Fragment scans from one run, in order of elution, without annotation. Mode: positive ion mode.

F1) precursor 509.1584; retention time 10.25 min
mass/charge  rel_int
82.946  6
101.059  6
163.147  6
204.940  8
209.156  10
213.954  6
234.844  8
249.039  6
251.071  50
262.997  7
269.046  6
269.077  18
281.079  100
282.075  7
299.086  10
327.163  6
381.314  9
453.019  6

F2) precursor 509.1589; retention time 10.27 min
mass/charge  rel_int
111.073  14
115.075  10
137.056  21
179.070  10
197.079  11
197.889  9
228.071  12
232.799  12
251.066  19
257.110  10
267.102  10
269.087  12
281.082  100
299.030  9
323.244  14
331.063  11
435.202  11
465.240  10

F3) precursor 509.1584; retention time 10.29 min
mass/charge  rel_int
104.034  7
137.114  8
153.091  8
185.116  8
196.033  7
202.892  9
204.040  9
251.067  40
251.166  7
253.103  13
281.077  100
299.086  25
310.991  7
311.143  8
322.034  8
429.334  13
475.218  10
507.426  9

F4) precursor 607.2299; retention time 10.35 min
mass/charge  rel_int
85.067  6
230.088  6
259.095  6
271.123  10
277.182  6
280.126  8
280.238  6
281.078  9
346.240  11
347.244  6
348.263  6
349.144  100
350.148  25
350.191  8
531.436  7
550.266  6
605.288  7
605.491  8

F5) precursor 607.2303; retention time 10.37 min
mass/charge  rel_int
123.040  7
123.117  7
132.992  7
216.930  9
225.012  9
281.078  7
282.083  14
299.089  8
309.098  8
317.251  8
345.243  29
346.248  27
349.139  100
350.143  40
359.875  8
534.254  7
568.985  9
571.967  7

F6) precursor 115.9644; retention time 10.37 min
mass/charge  rel_int
107.577  34
115.966  100

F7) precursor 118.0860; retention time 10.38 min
mass/charge  rel_int
76.935  11
118.087  100

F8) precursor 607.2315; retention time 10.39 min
mass/charge  rel_int
81.032  13
108.089  7
123.042  5
125.057  8
137.099  5
165.055  6
216.154  6
281.090  8
311.151  6
341.299  6
345.230  6
346.246  7
347.252  9
349.141  100
350.149  29
350.196  6
381.193  7
406.350  6

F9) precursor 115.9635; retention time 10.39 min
mass/charge  rel_int
77.939  13
92.948  17
110.961  25
115.963  100

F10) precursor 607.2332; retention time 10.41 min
mass/charge  rel_int
81.031  7
109.102  9
164.156  8
192.992  10
281.079  20
284.262  7
285.133  9
315.053  7
323.988  7
345.245  11
349.141  100
350.145  24
363.247  9
369.194  8
428.331  7
443.322  10
560.871  10
605.271  12

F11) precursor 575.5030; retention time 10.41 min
mass/charge  rel_int
80.947  11
120.084  16
121.110  11
122.974  11
125.054  12
165.126  11
195.106  14
236.092  11
237.113  19
243.178  20
253.176  13
255.121  12
263.235  11
345.243  100
346.244  12
349.142  84
350.155  11
553.651  14

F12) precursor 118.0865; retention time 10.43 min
mass/charge  rel_int
76.933  23
118.085  100

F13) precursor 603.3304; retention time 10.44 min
mass/charge  rel_int
81.031  23
163.151  22
192.067  16
195.066  14
217.044  20
226.878  18
243.173  31
255.055  16
272.232  14
281.079  22
286.908  16
318.027  15
345.241  60
346.257  14
349.141  100
371.195  14
386.112  22
447.113  15

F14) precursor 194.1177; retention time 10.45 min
mass/charge  rel_int
100.033  11
112.099  7
113.933  8
124.956  10
135.043  18
141.005  7
143.022  18
149.126  10
150.980  6
151.118  4
152.028  12
154.970  6
155.036  10
155.063  12
161.040  16
170.040  24
176.053  9
194.118  100

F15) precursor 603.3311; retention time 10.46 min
mass/charge  rel_int
111.118  13
137.056  12
152.122  16
164.077  13
181.078  13
183.105  13
202.155  13
243.174  34
252.124  12
261.060  14
263.253  18
281.071  24
323.106  12
328.976  13
345.240  85
346.246  27
349.141  100
437.119  13

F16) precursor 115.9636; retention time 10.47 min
mass/charge  rel_int
92.949  87
99.094  46
102.943  32
115.966  100

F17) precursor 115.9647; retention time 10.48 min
mass/charge  rel_int
75.913  21
97.952  24
110.955  21
115.964  100

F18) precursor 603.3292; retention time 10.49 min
mass/charge  rel_int
81.031  16
115.073  11
125.057  10
228.079  14
236.123  11
242.852  11
243.179  23
244.176  11
245.071  10
278.836  10
281.086  24
314.987  13
345.240  79
346.247  26
349.142  100
381.296  11
476.226  11
536.983  14

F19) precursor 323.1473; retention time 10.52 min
mass/charge  rel_int
140.060  9
167.091  9
183.084  18
213.050  13
214.051  10
235.097  10
239.069  14
241.052  20
255.062  27
265.089  10
271.093  20
281.080  100
285.106  19
297.112  22
299.092  14
303.245  10
311.138  12
323.147  57

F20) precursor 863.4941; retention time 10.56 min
mass/charge  rel_int
125.098  12
184.071  100
212.946  14
315.025  13
329.021  25
353.196  12
359.308  13
391.836  13
451.330  12
469.291  12
481.188  13
575.503  12
583.244  20
734.020  12
826.776  13
859.575  17
859.784  14
863.497  94

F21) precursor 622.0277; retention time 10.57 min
mass/charge  rel_int
80.023  14
137.060  12
158.961  10
181.085  9
267.946  15
268.920  11
268.995  9
274.926  9
292.070  11
346.231  9
352.943  10
365.270  18
402.100  9
475.301  13
492.079  9
558.043  14
587.314  9
622.028  100

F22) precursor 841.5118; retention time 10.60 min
mass/charge  rel_int
118.971  20
169.130  17
184.073  15
207.996  15
284.989  18
338.060  14
339.284  15
429.001  16
440.833  15
441.146  14
522.365  17
579.275  17
615.370  14
615.497  73
616.504  36
619.527  16
732.232  15
841.511  100

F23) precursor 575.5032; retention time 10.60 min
mass/charge  rel_int
151.150  12
167.981  10
181.040  11
197.116  19
211.153  9
212.094  9
243.170  20
244.167  9
321.136  11
345.244  48
346.246  11
349.142  100
350.152  31
352.145  10
385.237  13
449.245  13
468.874  11
539.109  12

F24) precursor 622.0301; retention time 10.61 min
mass/charge  rel_int
82.942  8
187.152  11
190.060  8
207.946  8
227.928  10
228.918  11
229.920  11
248.914  9
252.101  12
288.933  8
295.121  9
327.182  8
365.265  22
378.201  9
393.304  9
481.267  8
541.004  9
622.031  100

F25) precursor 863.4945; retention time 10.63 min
mass/charge  rel_int
83.087  10
127.953  11
157.015  11
184.074  46
186.077  10
212.956  10
237.114  10
251.062  10
286.989  12
301.213  11
323.041  14
566.777  12
583.254  18
607.267  10
643.291  10
859.512  14
860.753  15
863.488  100

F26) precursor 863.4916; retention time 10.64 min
mass/charge  rel_int
158.081  11
167.100  12
184.073  35
185.121  13
238.108  11
295.151  10
311.022  12
315.279  11
329.043  19
377.271  10
487.794  10
580.140  13
597.238  12
607.246  17
707.862  17
861.553  18
861.709  13
863.495  100

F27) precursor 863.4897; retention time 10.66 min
mass/charge  rel_int
121.090  8
139.942  10
184.075  73
190.128  7
193.030  7
253.143  8
306.281  8
313.077  9
329.026  15
377.929  8
548.746  9
574.494  10
608.572  8
632.518  8
816.977  9
823.459  8
859.736  10
863.496  100

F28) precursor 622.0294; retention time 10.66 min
mass/charge  rel_int
132.983  11
137.099  11
185.062  10
185.944  10
223.095  14
236.926  11
243.815  10
245.997  11
270.919  10
321.164  11
336.945  12
344.771  11
349.143  10
362.779  11
393.969  13
580.721  11
619.526  11
622.031  100

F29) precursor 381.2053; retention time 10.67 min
mass/charge  rel_int
88.076  11
121.063  18
153.090  10
196.827  10
203.035  13
209.082  12
214.056  14
215.105  16
243.100  19
257.084  47
258.080  11
259.164  10
271.104  12
272.102  13
313.145  100
314.151  12
315.148  12
381.201  57

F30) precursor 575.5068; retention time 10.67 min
mass/charge  rel_int
97.103  12
113.059  12
123.015  10
125.058  11
153.055  10
181.087  12
212.095  10
319.909  10
324.092  13
345.242  34
346.248  10
349.143  100
350.145  11
433.162  12
438.017  10
475.220  11
507.120  11
554.713  12

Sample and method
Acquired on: maXis 4G
Sample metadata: run type: blank; method: maXis 4G LC-MS
Title: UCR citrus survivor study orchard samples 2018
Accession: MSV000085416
